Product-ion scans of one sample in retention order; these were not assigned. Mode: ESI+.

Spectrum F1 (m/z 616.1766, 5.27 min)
peak_mz  RelativeIntensity
133.0871  2
393.9666  3
455.9910  2
475.9949  2
477.9899  3
498.1486  2
540.0063  8
555.1673  3
557.1629  37
558.0172  3
558.1656  14
559.1752  3
614.1783  6
616.1752  100

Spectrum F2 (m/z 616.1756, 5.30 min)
peak_mz  RelativeIntensity
133.0847  2
393.9679  2
413.9790  2
455.9844  3
475.9958  2
477.9863  3
540.0048  6
555.1677  3
556.1700  2
557.1629  42
558.1650  14
559.1641  4
614.1810  7
616.1753  100

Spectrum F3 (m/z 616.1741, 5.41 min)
peak_mz  RelativeIntensity
331.9547  14
393.9720  18
413.9756  13
455.9852  15
457.9824  12
475.9905  16
477.9897  30
540.0070  50
557.1637  34
558.0089  23
558.1697  15
572.1440  10
614.1739  12
616.1741  100

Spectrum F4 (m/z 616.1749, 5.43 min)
peak_mz  RelativeIntensity
133.0850  10
290.9229  11
331.9523  13
393.9710  29
413.9714  11
455.9886  16
475.9908  18
477.9863  31
540.0042  82
557.1614  35
558.0167  24
558.1702  10
614.1725  9
616.1793  100

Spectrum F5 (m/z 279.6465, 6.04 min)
peak_mz  RelativeIntensity
104.1073  48
112.9903  25
118.9205  15
125.0016  34
131.0016  14
136.9312  27
149.0119  14
154.9441  26
162.9425  14
180.9573  41
184.0731  100
198.9689  18
216.9760  29
228.9740  14

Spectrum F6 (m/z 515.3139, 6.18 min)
peak_mz  RelativeIntensity
86.0973  6
104.1072  40
146.9817  15
162.9494  4
184.0735  8
198.9681  5
240.1004  5
313.2743  21
314.2760  4
459.2490  100
460.2518  19
478.3288  13
485.7751  4
515.3134  7

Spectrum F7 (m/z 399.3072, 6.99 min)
peak_mz  RelativeIntensity
115.9616  18
131.9752  6
133.9690  22
151.9799  7
177.9760  4
395.9680  5
399.3072  100

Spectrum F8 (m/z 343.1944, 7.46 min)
peak_mz  RelativeIntensity
137.0072  5
159.0320  3
169.0130  3
183.0336  5
187.0280  3
201.0410  4
211.0663  3
223.0613  3
250.0861  3
343.1949  100

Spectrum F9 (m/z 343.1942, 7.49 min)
peak_mz  RelativeIntensity
127.0089  4
146.9943  5
171.0284  7
201.0441  8
337.2093  9
343.1949  100

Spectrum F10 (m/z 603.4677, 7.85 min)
peak_mz  RelativeIntensity
89.0591  4
321.2113  26
339.2183  100
340.2265  13
341.2263  4
357.2306  32
358.2364  6

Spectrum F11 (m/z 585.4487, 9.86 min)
peak_mz  RelativeIntensity
283.2653  4
529.3792  5
558.0179  10
585.4493  100

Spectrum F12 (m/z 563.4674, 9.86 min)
peak_mz  RelativeIntensity
209.1165  23
236.2381  10
237.1093  9
237.2410  2
238.1176  2
252.2679  15
264.2680  100
265.2720  15
282.2789  20
283.2817  3
284.2955  3
548.5416  5
560.5205  8
561.5249  3

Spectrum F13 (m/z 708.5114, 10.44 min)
peak_mz  RelativeIntensity
383.1390  5
439.2005  14
440.2083  5
495.2660  88
496.2713  26
551.3275  97
552.3324  37
553.3419  6
607.3892  100
608.3931  35
609.3937  9
663.4521  91
664.4565  43
665.4608  11

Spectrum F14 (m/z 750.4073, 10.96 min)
peak_mz  RelativeIntensity
709.3797  100
710.3827  40
711.3800  51
712.3809  19
713.3850  3

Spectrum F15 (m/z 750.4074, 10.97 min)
peak_mz  RelativeIntensity
709.3801  100
710.3828  46
711.3793  53
712.3817  17

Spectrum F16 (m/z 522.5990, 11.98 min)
peak_mz  RelativeIntensity
298.3452  3
522.5970  100

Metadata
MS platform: impact
Run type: pooled QC
